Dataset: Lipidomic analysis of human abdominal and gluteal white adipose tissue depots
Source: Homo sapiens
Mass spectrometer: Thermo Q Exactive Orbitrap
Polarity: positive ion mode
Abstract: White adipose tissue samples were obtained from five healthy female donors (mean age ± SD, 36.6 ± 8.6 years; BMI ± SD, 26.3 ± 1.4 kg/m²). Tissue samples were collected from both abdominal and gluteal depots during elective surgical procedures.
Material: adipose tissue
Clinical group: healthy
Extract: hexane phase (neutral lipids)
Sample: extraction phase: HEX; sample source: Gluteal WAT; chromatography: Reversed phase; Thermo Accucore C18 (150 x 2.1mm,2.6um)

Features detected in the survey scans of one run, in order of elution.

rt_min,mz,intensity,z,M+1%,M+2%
17.74,825.700,3.1e5,-,-,-
17.74,905.639,2.3e5,-,-,-
17.74,983.654,1.7e5,-,-,-
17.74,665.461,1.7e5,-,-,-
17.78,868.829,9.6e5,-,-,-
17.78,939.685,9.2e5,1,58,-
17.78,878.780,9.1e5,1,65,-
17.78,913.766,8.4e5,-,-,-
17.78,518.406,2.3e5,-,-,-
17.78,277.217,2.1e5,-,-,-
17.78,312.326,1.6e5,-,-,-
17.82,861.640,7.1e5,1,82,-
17.82,850.786,6.4e5,-,-,-
17.82,894.827,6.2e5,1,73,-
17.82,894.637,4.3e5,-,-,-
17.82,341.306,2.7e5,-,-,-
17.82,253.217,2.1e5,-,-,-
17.82,255.232,2.0e5,-,-,-
17.82,296.231,1.9e5,-,-,-
17.82,330.264,1.7e5,-,-,-
17.82,372.320,1.6e5,-,-,-
17.87,913.668,1.1e6,-,-,-
17.87,967.699,9.0e5,1,66,-
17.87,269.212,6.3e5,-,-,-
17.87,958.675,3.4e5,-,-,-
17.87,957.670,2.8e5,-,-,-
17.87,984.687,2.3e5,-,-,-
17.87,642.531,1.6e5,-,-,-
17.91,773.606,5.7e5,-,-,-
17.91,685.493,2.2e5,-,-,-
17.91,265.180,1.7e5,-,-,-
17.91,465.362,1.6e5,-,-,-
17.96,965.701,7.6e5,1,70,-
17.96,603.535,4.3e5,-,-,-
17.96,335.126,2.5e5,-,-,-
17.96,903.718,2.0e5,-,-,-
17.96,344.228,1.5e5,-,-,-
18.00,731.618,1.2e6,1,54,-
18.00,884.732,1.2e6,-,-,-
18.00,825.639,1.1e6,1,61,21
